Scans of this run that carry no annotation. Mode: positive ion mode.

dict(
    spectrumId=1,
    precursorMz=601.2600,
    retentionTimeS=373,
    ms2=[(106.0478,19),(133.0983,20),(135.0809,18),(159.1210,18),(175.1559,19),(178.0946,19),(205.0167,21),(233.0804,96),(247.2475,20),(271.0648,18),(275.1825,18),(379.3259,18),(381.0895,100),(382.0941,22),(391.2500,22),(479.1667,56),(480.1746,31),(531.3676,43),(538.5695,21),(585.4996,18),(599.3668,23),(599.4133,27)]
)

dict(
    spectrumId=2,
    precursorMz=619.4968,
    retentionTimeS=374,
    ms2=[(78.8863,45),(151.0731,39),(178.0707,52),(219.9217,43),(225.1097,39),(247.1662,50),(291.1626,52),(305.1349,53),(319.2222,58),(321.2388,63),(322.2375,51),(347.2274,45),(357.9247,41),(393.2137,59),(431.2746,50),(460.2739,40),(519.3248,41),(585.9086,39),(616.3696,43),(617.3644,60),(617.4110,100),(617.4582,56)]
)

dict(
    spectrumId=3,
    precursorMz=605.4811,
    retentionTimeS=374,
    ms2=[(133.1043,53),(136.0579,52),(149.0561,58),(159.1160,63),(207.1376,54),(251.1525,56),(276.1895,56),(285.1172,52),(293.1709,57),(298.2254,57),(301.1425,53),(365.1348,88),(439.3108,57),(440.4577,63),(479.1801,56),(526.3228,55),(567.3182,75),(602.2146,53),(602.3786,100),(603.2025,60),(603.3546,89),(603.3925,81)]
)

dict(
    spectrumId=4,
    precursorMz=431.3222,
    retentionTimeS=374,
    ms2=[(107.0859,57),(109.1023,36),(131.1280,31),(147.1202,31),(175.1085,40),(187.1500,31),(191.1126,32),(207.0973,32),(211.1464,31),(212.1735,32),(223.1745,33),(259.2017,32),(268.2043,32),(293.1748,32),(320.7293,39),(395.2880,41),(398.8820,38),(413.2332,49),(415.3193,45),(429.2506,44),(429.3165,100),(429.3654,41)]
)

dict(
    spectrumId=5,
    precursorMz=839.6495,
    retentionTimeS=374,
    ms2=[(149.0925,63),(171.0925,77),(183.0809,65),(184.0778,100),(277.1423,64),(284.0959,65),(325.2107,64),(333.1624,92),(365.1936,65),(367.1974,80),(369.1868,62),(413.1947,96),(437.4622,62),(464.2672,81),(469.2218,78),(543.3100,78),(593.3398,79),(618.8543,63),(722.4248,69),(752.5294,71),(837.1261,63),(837.5364,99)]
)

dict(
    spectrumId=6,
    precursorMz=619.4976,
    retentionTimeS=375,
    ms2=[(109.1438,41),(121.1075,50),(139.1111,39),(161.1312,41),(280.1628,56),(323.2462,39),(347.1735,61),(374.2423,47),(391.1201,42),(395.2841,43),(421.2490,41),(431.2622,46),(453.5072,50),(455.3257,47),(498.3248,43),(507.5784,47),(529.7408,46),(550.1590,41),(603.3823,39),(613.5282,40),(616.4438,53),(617.4117,100)]
)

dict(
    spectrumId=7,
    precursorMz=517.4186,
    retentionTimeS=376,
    ms2=[(46.9028,13),(102.1384,12),(107.0886,12),(119.1069,12),(139.9991,12),(146.1065,14),(189.1576,12),(191.1814,12),(201.1267,12),(260.1662,12),(276.1201,12),(277.1736,17),(307.2312,13),(324.2038,13),(379.1631,12),(388.2702,13),(402.7957,13),(486.2096,13),(487.3021,12),(498.2791,12),(514.3696,18),(515.3672,100)]
)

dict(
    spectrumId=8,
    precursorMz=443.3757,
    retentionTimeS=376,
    ms2=[(95.0858,38),(98.0718,35),(109.0691,34),(131.0833,38),(145.1011,45),(157.1113,35),(167.0989,46),(169.9993,33),(173.0960,58),(180.1092,37),(180.1572,34),(181.9097,35),(209.2350,38),(248.2428,35),(256.2010,40),(267.1112,35),(274.2398,33),(310.2676,35),(329.1890,36),(349.8075,38),(410.8615,34),(441.3108,100)]
)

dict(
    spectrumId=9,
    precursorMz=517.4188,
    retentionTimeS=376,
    ms2=[(126.0657,10),(147.1166,11),(156.0754,9),(165.8300,9),(171.0951,12),(184.0751,10),(189.0947,10),(189.1658,13),(190.2037,10),(223.1567,10),(231.1298,9),(231.1755,9),(234.2101,9),(236.0579,9),(262.2809,9),(279.8665,10),(348.2545,9),(369.1968,13),(386.4424,11),(401.2406,9),(514.3748,10),(515.3676,100)]
)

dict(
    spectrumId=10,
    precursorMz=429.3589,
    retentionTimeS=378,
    ms2=[(105.0709,73),(134.1098,90),(136.9200,86),(139.0503,100),(147.0794,66),(153.1284,74),(204.0358,81),(216.8072,77),(226.1794,73),(249.1463,73),(261.1554,74),(291.0748,90),(301.1227,81),(305.1270,73),(317.2563,67),(324.3326,76),(329.2002,69),(344.1223,74),(381.2497,73),(392.3368,70),(393.3063,66),(398.6999,77)]
)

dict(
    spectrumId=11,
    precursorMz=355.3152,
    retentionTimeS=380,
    ms2=[(106.0705,100),(137.9597,84),(145.0629,66),(145.8976,76),(149.0320,78),(149.0975,96),(156.1303,86),(169.0958,66),(172.0774,72),(178.0470,82),(195.1198,68),(203.1080,82),(209.0541,72),(209.1404,76),(211.1294,66),(225.0801,68),(226.9546,96),(237.9072,66),(267.1667,94),(274.9091,70),(279.0226,80),(353.2750,84)]
)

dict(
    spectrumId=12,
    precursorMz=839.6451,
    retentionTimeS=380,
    ms2=[(109.0650,51),(184.0741,55),(187.1584,50),(199.1542,50),(282.9158,51),(318.2736,50),(341.2067,67),(369.1476,50),(387.2556,51),(457.2307,63),(478.1539,52),(489.2714,52),(491.3187,57),(521.3416,55),(525.2701,66),(549.3018,50),(653.7185,50),(683.4517,59),(797.5391,55),(836.5619,50),(837.4091,61),(837.5208,100)]
)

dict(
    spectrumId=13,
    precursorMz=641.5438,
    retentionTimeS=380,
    ms2=[(95.0859,29),(135.0648,25),(139.1160,22),(156.0996,22),(174.9561,21),(196.1201,25),(247.1102,31),(257.1539,26),(259.1700,26),(279.1223,24),(279.2027,26),(345.2409,33),(351.2040,26),(365.1469,24),(417.3133,23),(453.3595,22),(468.3041,24),(511.3403,34),(575.4135,100),(576.4232,43),(581.3359,24),(639.3947,47)]
)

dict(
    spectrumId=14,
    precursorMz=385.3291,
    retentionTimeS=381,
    ms2=[(122.1098,58),(134.0568,77),(144.8905,59),(145.1013,59),(153.0534,100),(169.1604,55),(171.0095,63),(175.0087,64),(177.1619,65),(184.0699,58),(191.0909,63),(211.1062,56),(224.9191,78),(234.1617,60),(259.0548,63),(271.1567,58),(315.1895,56),(324.3255,70),(327.2404,68),(347.0426,59),(366.3791,56),(380.8693,58)]
)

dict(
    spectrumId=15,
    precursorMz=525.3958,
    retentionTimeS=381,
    ms2=[(71.8802,27),(73.9706,30),(141.0979,30),(171.1188,33),(178.1059,31),(193.1222,40),(209.1174,27),(238.1005,28),(297.2445,32),(303.2155,29),(313.1680,31),(315.2885,38),(325.1920,38),(326.1980,33),(328.2088,28),(333.2659,29),(412.4839,29),(465.3217,32),(483.3373,52),(522.3871,31),(523.3261,60),(523.3608,100)]
)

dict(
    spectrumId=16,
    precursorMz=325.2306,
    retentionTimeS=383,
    ms2=[(63.9691,44),(102.9943,100),(104.0018,44),(134.9584,60),(139.9921,41),(142.1627,62),(145.1059,47),(163.1116,49),(169.0517,42),(177.1485,46),(179.0566,64),(183.0756,36),(187.0984,46),(190.1024,67),(195.1029,50),(197.7897,38),(201.1120,45),(237.9899,37),(244.0374,54),(269.1381,33),(301.1240,49),(308.1313,64)]
)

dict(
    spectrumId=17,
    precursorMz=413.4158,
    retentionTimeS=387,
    ms2=[(105.0693,100),(107.0873,34),(109.1001,29),(121.9536,20),(123.1158,53),(133.1011,29),(145.1013,30),(147.1120,22),(159.1151,33),(161.1288,24),(171.1237,33),(173.1299,22),(175.1478,30),(185.1263,29),(201.1689,25),(214.1657,33),(215.1835,29),(227.1765,24),(255.2089,24),(345.2107,21),(395.3647,58),(396.3679,25)]
)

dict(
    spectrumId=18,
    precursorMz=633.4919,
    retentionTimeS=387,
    ms2=[(95.0865,32),(133.0973,28),(205.1931,28),(231.1373,38),(249.2274,26),(280.1701,27),(305.1745,51),(317.1728,100),(318.1717,40),(319.1960,41),(321.1352,29),(321.1720,28),(321.2405,48),(336.2481,36),(343.2117,36),(346.2570,27),(355.2828,41),(395.2126,31),(513.3636,38),(575.3783,31),(630.3997,35),(631.4184,98)]
)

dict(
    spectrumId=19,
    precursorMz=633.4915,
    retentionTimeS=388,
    ms2=[(71.0445,20),(105.0731,33),(123.0452,22),(151.1145,20),(163.1139,30),(192.9145,21),(200.1399,21),(317.1685,42),(318.1720,39),(319.1497,24),(335.1891,40),(347.1581,21),(349.2368,32),(355.2933,25),(407.2855,23),(452.2625,20),(576.4283,21),(630.4565,22),(631.2492,24),(631.3762,36),(631.4128,100),(631.4780,42)]
)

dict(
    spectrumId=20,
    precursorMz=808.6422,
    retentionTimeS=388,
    ms2=[(111.0801,7),(112.9363,6),(121.0980,10),(124.9994,15),(131.0869,10),(184.0732,100),(185.1340,6),(235.1786,6),(253.1605,6),(254.1518,6),(259.8004,6),(262.1940,7),(281.1085,6),(299.2252,6),(355.2783,12),(463.3031,7),(479.2681,6),(533.3372,6),(573.3504,6),(704.3870,7),(790.5563,6),(806.4993,9)]
)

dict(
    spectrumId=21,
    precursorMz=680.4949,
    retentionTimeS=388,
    ms2=[(121.1008,32),(224.1319,32),(227.1274,43),(313.2763,38),(351.1908,39),(351.2207,30),(355.2761,32),(366.1413,30),(367.2237,34),(380.2671,30),(383.1887,33),(518.4457,29),(525.3236,34),(561.3576,32),(661.4349,30),(677.3599,49),(677.4286,100),(678.0956,35),(678.3020,31),(678.3546,39),(678.4119,87),(678.4574,75)]
)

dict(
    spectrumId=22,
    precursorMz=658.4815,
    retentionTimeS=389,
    ms2=[(155.1064,52),(167.1063,46),(203.1446,64),(245.1401,53),(269.1767,43),(311.2576,86),(327.1897,52),(331.1887,44),(345.2073,58),(346.2080,61),(365.1320,53),(369.2265,50),(415.2748,47),(453.3557,51),(481.3487,50),(483.3777,66),(527.3224,48),(623.4582,49),(655.4211,90),(655.4589,61),(656.4058,100),(656.4637,63)]
)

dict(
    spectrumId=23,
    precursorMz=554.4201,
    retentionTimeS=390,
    ms2=[(135.1132,46),(141.0481,41),(143.0914,43),(175.1190,44),(181.1167,50),(207.1062,43),(209.1516,45),(216.1282,42),(261.1137,53),(267.1582,57),(285.1811,66),(290.1389,66),(311.2580,50),(363.2263,44),(371.2343,51),(398.1914,43),(469.3347,66),(487.4097,47),(529.3542,49),(538.4033,49),(551.3555,60),(552.3543,100)]
)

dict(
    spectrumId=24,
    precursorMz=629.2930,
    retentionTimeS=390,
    ms2=[(47.0746,42),(105.0370,42),(107.0845,53),(135.1155,58),(146.0760,42),(161.1316,63),(245.1343,42),(257.1919,49),(261.1086,100),(262.1101,51),(311.2500,48),(317.1693,46),(333.1697,39),(333.2058,46),(337.2415,47),(409.1318,67),(469.3025,41),(507.1978,68),(511.3937,46),(626.4135,44),(627.3947,82),(627.4167,69)]
)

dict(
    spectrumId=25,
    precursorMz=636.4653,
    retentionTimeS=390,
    ms2=[(163.1472,12),(171.1018,12),(174.1364,11),(177.1301,10),(190.1683,10),(211.0889,11),(227.1852,9),(243.1705,9),(311.2611,9),(317.1689,30),(318.1708,13),(319.2289,12),(333.1814,13),(337.0941,10),(387.2798,9),(417.3079,13),(423.3252,10),(619.4579,9),(633.3254,100),(633.4285,72),(634.3293,30),(634.4178,45)]
)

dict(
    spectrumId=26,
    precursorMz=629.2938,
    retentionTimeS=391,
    ms2=[(105.0342,40),(121.0999,32),(131.0852,29),(142.9463,21),(149.1291,25),(177.1248,30),(193.0889,21),(196.1126,22),(261.1112,100),(262.1132,38),(275.1563,28),(281.0724,21),(289.1342,38),(301.1621,33),(317.1681,45),(322.9164,23),(357.2708,23),(409.1270,92),(410.1277,25),(441.3246,24),(507.2018,39),(529.3615,24)]
)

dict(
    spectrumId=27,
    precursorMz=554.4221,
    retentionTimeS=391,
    ms2=[(99.0828,27),(119.0831,20),(146.9973,21),(147.1179,23),(159.1262,26),(225.0800,20),(233.2132,20),(238.1403,21),(261.1075,27),(265.8228,21),(267.1200,21),(282.2004,20),(317.1499,20),(364.2240,20),(480.2675,22),(525.3065,20),(537.4321,27),(551.3434,100),(551.7113,22),(552.3405,79),(552.4310,28),(552.9008,20)]
)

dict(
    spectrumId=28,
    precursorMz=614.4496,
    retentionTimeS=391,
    ms2=[(107.0825,74),(145.1012,50),(151.0806,59),(155.1073,51),(211.2076,49),(229.1544,57),(285.1947,59),(303.1536,47),(311.1811,50),(311.2509,51),(321.2391,54),(325.1970,100),(345.2519,52),(355.2795,61),(388.7487,48),(399.3073,59),(415.2502,60),(421.3075,49),(457.3380,73),(473.2399,49),(611.4061,99),(612.6523,58)]
)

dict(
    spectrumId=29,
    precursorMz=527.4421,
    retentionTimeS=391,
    ms2=[(118.0697,48),(147.1123,55),(151.1074,42),(151.1563,42),(159.1203,57),(161.1014,60),(163.0812,58),(163.1111,68),(166.0966,42),(175.1410,64),(189.1635,85),(205.1235,42),(247.1319,64),(266.2541,45),(297.1812,78),(301.1828,44),(413.2689,65),(451.3220,100),(470.3333,51),(472.3562,48),(511.4346,43),(525.3820,53)]
)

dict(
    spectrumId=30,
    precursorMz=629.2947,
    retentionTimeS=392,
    ms2=[(120.0854,17),(189.1310,16),(189.1593,21),(261.1082,100),(262.1119,25),(287.0916,20),(287.1501,20),(303.1493,18),(315.1483,16),(317.1744,32),(360.2006,17),(388.2439,21),(389.2462,16),(409.1247,56),(410.1271,50),(495.2354,15),(507.1949,26),(592.3849,33),(592.8798,26),(593.3776,19),(626.3727,18),(627.3752,16)]
)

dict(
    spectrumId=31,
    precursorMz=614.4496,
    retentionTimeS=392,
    ms2=[(125.0941,36),(135.0785,43),(151.1488,34),(161.1366,37),(223.0676,37),(251.1221,51),(265.2327,35),(287.2162,35),(325.1989,65),(329.1667,51),(339.2514,49),(349.2535,39),(355.2747,49),(407.2859,41),(425.3257,37),(470.2635,37),(495.7666,40),(545.3884,35),(547.3569,49),(611.3799,88),(612.3865,100),(612.4692,37)]
)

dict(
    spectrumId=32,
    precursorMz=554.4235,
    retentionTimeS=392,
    ms2=[(121.1022,15),(125.0897,25),(135.1155,22),(167.1111,27),(191.0301,17),(227.1212,26),(233.2342,16),(245.1348,18),(245.1550,18),(303.8734,16),(322.6945,17),(333.1841,19),(345.2256,16),(365.7090,16),(371.2259,16),(373.2273,23),(426.3332,21),(533.3420,19),(551.3325,82),(551.4464,20),(551.8719,18),(552.3380,100)]
)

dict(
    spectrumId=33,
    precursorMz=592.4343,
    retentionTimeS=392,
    ms2=[(252.8666,9),(311.2560,12),(317.1708,14),(333.1565,11),(335.1944,9),(408.7278,9),(421.1877,9),(519.3659,10),(534.4515,12),(545.3143,14),(551.3380,100),(551.4208,9),(552.3363,53),(552.4794,9),(553.3456,15),(562.3527,10),(573.3807,12),(581.3638,9),(585.3839,10),(589.3818,66),(589.4999,14),(590.3884,25)]
)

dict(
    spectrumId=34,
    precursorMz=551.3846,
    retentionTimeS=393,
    ms2=[(107.0861,24),(109.0670,19),(119.0266,22),(121.1031,19),(123.0960,19),(140.1332,20),(177.8160,19),(215.1003,22),(220.1311,19),(234.1404,22),(245.1133,20),(269.2509,21),(277.7349,21),(278.1493,21),(291.1049,21),(293.2735,19),(301.1376,21),(306.2038,19),(491.3114,31),(548.3406,31),(549.3375,54),(549.3755,100)]
)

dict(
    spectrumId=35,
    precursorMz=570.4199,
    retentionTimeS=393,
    ms2=[(165.0795,31),(191.1195,32),(209.1055,38),(241.2030,28),(243.0875,38),(245.1412,32),(293.2802,30),(314.2803,44),(388.2461,34),(389.2509,50),(397.2208,29),(417.2950,30),(419.6951,29),(453.3332,31),(501.3204,41),(527.3813,37),(542.8925,29),(561.0281,42),(567.3319,36),(567.3715,100),(567.4393,32),(568.3676,78)]
)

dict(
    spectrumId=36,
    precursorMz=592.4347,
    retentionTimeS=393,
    ms2=[(175.1189,19),(195.1055,22),(197.0798,19),(261.1170,21),(311.2563,79),(359.7175,23),(388.2462,27),(393.2267,19),(413.2912,28),(464.8883,19),(465.3086,20),(509.3312,22),(545.9455,20),(551.3296,100),(552.3340,57),(553.3462,50),(554.3467,21),(554.3808,22),(589.3873,78),(590.2917,23),(590.3782,57),(590.4299,57)]
)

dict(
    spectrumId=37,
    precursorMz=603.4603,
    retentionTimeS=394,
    ms2=[(105.0342,47),(109.9492,35),(111.0550,39),(119.0885,45),(125.0985,49),(163.0727,58),(207.7791,36),(249.1016,43),(261.1080,39),(287.1757,34),(289.1402,33),(305.1377,44),(333.1674,45),(363.2222,42),(570.3624,84),(570.8653,100),(571.3541,39),(585.3691,41),(600.3440,56),(600.4763,35),(601.3225,34),(601.3824,69)]
)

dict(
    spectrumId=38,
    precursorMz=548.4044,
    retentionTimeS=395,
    ms2=[(112.1076,14),(135.0879,14),(153.0882,16),(161.0888,11),(175.1060,16),(200.9824,14),(237.0400,13),(251.1654,18),(267.1555,19),(277.1780,19),(323.1828,13),(340.2928,17),(390.2657,14),(393.3575,12),(404.2501,14),(443.3049,18),(496.0064,12),(501.8740,13),(544.5582,12),(545.3460,66),(546.1561,12),(546.3477,100)]
)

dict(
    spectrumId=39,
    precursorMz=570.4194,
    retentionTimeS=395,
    ms2=[(48.0566,48),(109.0671,42),(151.0732,41),(153.1333,46),(155.1033,44),(168.1429,38),(177.1583,41),(239.0588,40),(257.1507,37),(261.1425,38),(307.2668,37),(312.1447,39),(317.1642,42),(371.2343,42),(373.2201,51),(400.3414,39),(437.7289,44),(494.2674,40),(562.1931,46),(567.3603,74),(567.3805,74),(568.3736,100)]
)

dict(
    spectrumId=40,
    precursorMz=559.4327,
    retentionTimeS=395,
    ms2=[(107.0874,80),(159.0735,65),(174.0734,52),(179.1552,47),(189.1578,54),(215.1006,46),(226.9575,49),(227.1283,85),(239.0787,45),(306.1798,50),(307.2052,67),(311.2694,52),(317.1666,47),(325.2119,91),(331.1823,46),(367.2270,72),(501.3321,74),(526.3318,100),(526.8271,50),(527.3407,65),(527.8391,55),(557.3847,89)]
)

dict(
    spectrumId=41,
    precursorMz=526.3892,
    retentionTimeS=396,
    ms2=[(94.0726,40),(139.1090,40),(143.1115,45),(149.1316,69),(151.1065,59),(180.0667,42),(189.1587,55),(247.1634,62),(319.1458,41),(339.2922,41),(385.2299,59),(387.2446,100),(455.3560,50),(459.2938,55),(469.2978,64),(471.3170,44),(507.3387,45),(509.2650,41),(523.3337,57),(523.8583,45),(524.3420,47),(524.4081,54)]
)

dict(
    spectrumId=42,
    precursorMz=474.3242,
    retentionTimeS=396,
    ms2=[(119.0747,26),(120.0791,26),(155.9565,25),(159.0861,28),(159.1253,29),(163.1499,25),(174.1315,29),(175.1071,38),(178.0948,29),(183.0516,37),(192.1314,25),(202.1225,100),(220.1275,37),(235.1518,25),(238.1538,43),(239.1419,28),(362.1595,37),(414.2600,37),(414.3155,27),(471.3257,36),(471.3694,27),(472.3158,94)]
)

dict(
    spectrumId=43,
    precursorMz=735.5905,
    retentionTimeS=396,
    ms2=[(101.0642,30),(131.0508,28),(147.1156,64),(165.0991,27),(203.1477,32),(215.0394,27),(227.1274,37),(234.2835,28),(244.2272,28),(283.1065,28),(303.7456,31),(415.2348,32),(415.3240,41),(522.8121,33),(547.3657,77),(559.3537,30),(731.4644,49),(732.4802,64),(732.5496,34),(733.4439,100),(733.4634,61),(733.4752,39)]
)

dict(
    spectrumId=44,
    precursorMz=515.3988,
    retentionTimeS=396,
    ms2=[(125.0988,25),(135.0441,12),(135.0810,12),(157.0286,12),(157.1034,12),(166.0941,12),(171.0961,14),(177.1217,12),(179.0715,12),(191.0799,12),(217.1484,17),(232.1305,12),(245.1392,18),(261.1136,21),(289.1789,12),(313.2137,15),(319.2205,14),(397.2670,15),(399.2779,17),(497.3798,20),(513.3478,100),(513.4080,14)]
)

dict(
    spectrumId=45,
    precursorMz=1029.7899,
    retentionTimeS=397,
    ms2=[(142.1225,77),(161.1381,77),(187.1476,83),(202.1230,83),(217.1303,83),(229.1889,77),(230.0990,80),(247.1603,97),(289.2119,99),(292.3281,80),(298.1812,80),(300.2381,83),(303.1498,81),(317.1961,80),(497.5312,91),(523.2805,100),(561.3873,96),(581.3503,87),(584.6249,88),(651.8134,84),(667.8163,83),(1027.6193,94)]
)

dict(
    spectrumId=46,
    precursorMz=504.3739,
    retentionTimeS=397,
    ms2=[(75.0692,29),(110.1038,33),(134.0844,26),(149.0636,30),(165.0936,26),(203.1420,27),(233.1212,66),(237.1809,27),(252.1276,34),(293.2025,27),(295.2137,42),(305.7312,28),(319.1825,27),(340.2452,28),(381.2109,27),(469.3447,31),(491.9536,30),(497.9058,27),(501.3476,59),(501.3777,96),(502.3266,38),(502.3756,100)]
)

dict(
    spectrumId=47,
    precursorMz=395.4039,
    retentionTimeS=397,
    ms2=[(95.0870,23),(105.0691,49),(107.0861,35),(109.0998,23),(117.0721,68),(129.0726,21),(130.0836,24),(131.0843,37),(133.1011,28),(144.0948,25),(145.1004,100),(147.1188,25),(157.0995,22),(158.1072,22),(159.1173,69),(161.1332,29),(163.1464,22),(169.1010,22),(199.1472,24),(211.1541,23),(213.1619,31),(302.2888,22)]
)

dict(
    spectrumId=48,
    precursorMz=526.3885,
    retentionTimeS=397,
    ms2=[(119.0593,58),(171.1159,57),(175.1166,97),(189.1307,56),(191.1814,61),(192.1837,73),(215.1502,100),(227.1463,84),(233.1161,83),(320.2065,62),(329.2007,91),(336.2114,56),(346.2022,64),(363.2608,57),(375.1820,57),(387.2464,73),(388.2393,92),(467.3153,61),(469.3514,60),(507.3410,79),(523.3519,82),(524.3736,80)]
)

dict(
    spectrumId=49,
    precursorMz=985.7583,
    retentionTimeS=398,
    ms2=[(131.0872,61),(233.1161,100),(263.1890,63),(295.1602,88),(333.1720,77),(335.1621,63),(347.2168,63),(397.2048,74),(399.3076,70),(444.2870,68),(459.1802,67),(499.3594,94),(512.3121,67),(545.3846,91),(616.4484,62),(647.4062,66),(665.3648,65),(863.5104,73),(981.5779,65),(981.6596,88),(983.5883,79),(983.6477,87)]
)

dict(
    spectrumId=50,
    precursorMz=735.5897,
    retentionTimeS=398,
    ms2=[(49.9090,33),(126.0302,36),(211.0946,56),(235.1548,32),(317.1713,44),(339.2116,36),(347.2205,32),(362.1777,31),(487.3071,44),(519.2974,31),(545.3299,37),(547.3545,47),(548.3582,44),(566.3384,37),(653.4694,44),(717.4519,44),(718.4508,34),(731.4584,46),(731.5144,37),(732.4494,90),(732.5086,44),(733.4396,100)]
)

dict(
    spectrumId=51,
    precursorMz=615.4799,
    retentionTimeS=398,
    ms2=[(121.1011,38),(136.9898,38),(160.1287,38),(181.1329,43),(204.1437,38),(251.1844,42),(254.2793,43),(269.1568,42),(296.1655,45),(309.7183,41),(317.1754,55),(317.2121,68),(333.3262,42),(378.3007,44),(387.2448,38),(395.3399,44),(478.2888,46),(501.3206,65),(577.4110,38),(612.3900,45),(613.3889,100),(613.4240,93)]
)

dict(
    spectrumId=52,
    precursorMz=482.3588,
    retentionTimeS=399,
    ms2=[(95.0860,73),(123.1174,46),(146.0899,49),(151.1118,100),(159.1187,45),(187.1500,54),(199.1514,77),(204.1483,73),(219.1030,45),(286.2604,52),(311.8357,46),(328.1980,46),(347.2398,56),(407.3264,48),(443.3165,64),(449.3397,64),(465.3329,59),(467.2591,64),(467.3551,62),(479.3220,100),(479.3985,55),(480.3144,61)]
)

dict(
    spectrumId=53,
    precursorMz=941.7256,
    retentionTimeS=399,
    ms2=[(143.1128,46),(149.0976,61),(165.0962,48),(175.0971,52),(189.1223,47),(259.2437,51),(267.1213,79),(270.1067,47),(329.8681,57),(418.1819,49),(467.2922,52),(495.3336,65),(495.3690,48),(499.4181,48),(529.3505,60),(615.4188,100),(631.3691,53),(810.4343,53),(937.5438,52),(938.5668,59),(939.5096,79),(939.5931,69)]
)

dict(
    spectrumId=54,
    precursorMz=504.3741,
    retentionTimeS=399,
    ms2=[(101.0562,35),(110.0704,36),(123.1183,47),(127.0861,34),(133.0890,35),(173.0831,67),(179.1062,35),(183.1309,36),(225.1130,35),(233.1134,48),(233.1526,39),(242.1031,36),(273.1184,34),(273.1833,100),(289.2322,35),(293.2014,70),(317.1855,34),(475.9260,34),(501.3284,81),(501.3774,61),(502.3276,81),(502.3783,57)]
)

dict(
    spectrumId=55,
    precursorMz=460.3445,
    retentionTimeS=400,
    ms2=[(89.0609,53),(111.0406,54),(135.1157,55),(139.1137,95),(149.0976,59),(161.1470,53),(162.1400,56),(173.1395,53),(177.1117,54),(186.1695,54),(217.1909,85),(223.1362,56),(224.1563,55),(231.1205,57),(236.2539,88),(253.1960,58),(290.1968,55),(439.8326,61),(441.3192,100),(444.3607,61),(448.0656,61),(458.3501,94)]
)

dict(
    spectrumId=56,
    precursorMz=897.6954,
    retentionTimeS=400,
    ms2=[(100.9183,69),(105.0693,63),(300.1727,65),(305.1682,67),(338.8858,70),(351.2526,79),(355.1879,67),(422.5076,90),(427.2185,78),(440.2122,61),(462.3289,62),(473.3656,62),(487.3159,65),(547.3694,71),(557.3239,91),(585.3685,80),(713.4404,72),(769.4479,69),(893.5223,69),(894.5771,100),(895.0045,61),(895.5627,90)]
)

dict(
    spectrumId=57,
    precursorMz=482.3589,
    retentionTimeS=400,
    ms2=[(123.0102,59),(142.0064,60),(154.0674,59),(179.0701,65),(180.0614,56),(203.1080,56),(207.0578,55),(208.8472,54),(227.1831,55),(233.8120,62),(238.1128,65),(241.1863,58),(250.1612,59),(254.1873,66),(281.2793,64),(323.2919,57),(341.2253,57),(422.3155,59),(427.2114,100),(478.8979,58),(479.3281,88),(480.3190,93)]
)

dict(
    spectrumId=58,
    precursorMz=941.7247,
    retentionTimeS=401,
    ms2=[(148.0989,49),(174.0866,44),(193.9992,46),(216.0437,47),(324.1828,50),(349.1872,74),(371.2272,50),(385.2087,58),(421.3639,45),(427.2157,61),(433.0900,45),(453.9653,48),(525.3463,45),(591.3950,45),(604.3904,45),(647.4182,54),(937.5363,61),(937.6013,64),(938.5581,54),(939.4697,63),(939.5905,100),(939.6383,50)]
)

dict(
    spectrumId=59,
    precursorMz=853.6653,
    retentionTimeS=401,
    ms2=[(58.0681,50),(133.1006,58),(147.1146,59),(156.0761,50),(177.1301,56),(183.1089,54),(184.9369,54),(209.1259,54),(221.1425,53),(230.8898,50),(303.1645,58),(331.9478,50),(371.1805,69),(379.2138,53),(427.2149,57),(506.2983,50),(651.4352,51),(666.4548,55),(769.4750,65),(849.5135,87),(851.5393,97),(851.5568,100)]
)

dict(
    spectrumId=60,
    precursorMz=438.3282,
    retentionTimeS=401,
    ms2=[(95.0859,68),(107.0887,71),(123.0520,81),(124.0821,74),(136.1230,71),(137.0945,65),(147.1082,64),(158.1068,68),(162.0796,62),(187.1484,68),(215.1880,65),(237.1563,64),(243.1716,71),(247.1476,69),(264.2526,71),(275.1101,69),(284.1546,72),(336.2222,62),(347.2314,65),(371.2441,63),(381.3504,100),(436.2860,64)]
)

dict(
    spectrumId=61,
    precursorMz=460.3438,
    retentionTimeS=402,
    ms2=[(107.0845,59),(123.1212,96),(135.1179,72),(153.0867,53),(161.0938,61),(183.1376,66),(189.1331,71),(190.0558,57),(193.1149,57),(197.1303,58),(208.9879,56),(257.2207,61),(315.8339,66),(357.3233,57),(415.3569,78),(421.0575,63),(423.3309,74),(443.3340,69),(457.2812,56),(457.3846,94),(458.2966,100),(458.3575,74)]
)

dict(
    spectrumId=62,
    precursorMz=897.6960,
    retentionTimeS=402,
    ms2=[(107.0853,65),(184.0748,81),(211.0050,75),(225.0681,59),(225.1414,64),(227.1270,65),(264.9221,66),(293.2030,59),(314.1927,60),(323.1916,60),(334.2052,82),(350.1932,59),(419.1337,59),(427.2128,74),(428.1997,68),(457.3693,67),(481.2896,91),(711.4517,60),(719.5207,60),(894.5769,60),(894.6140,100),(895.5800,85)]
)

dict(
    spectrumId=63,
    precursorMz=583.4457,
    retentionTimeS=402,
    ms2=[(107.0846,27),(125.1454,33),(129.0890,31),(161.0635,29),(207.1750,28),(211.1379,30),(213.1596,28),(273.2563,29),(283.1880,28),(289.8139,30),(293.2075,37),(315.1945,29),(409.3677,67),(416.3147,42),(416.7839,29),(451.7306,28),(487.1751,28),(580.3481,35),(580.4558,29),(581.3346,56),(581.3470,65),(581.3937,100)]
)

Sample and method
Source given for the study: LapTop
Mass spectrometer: maXis
Study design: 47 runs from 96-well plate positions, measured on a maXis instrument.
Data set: LapTop v2
Repository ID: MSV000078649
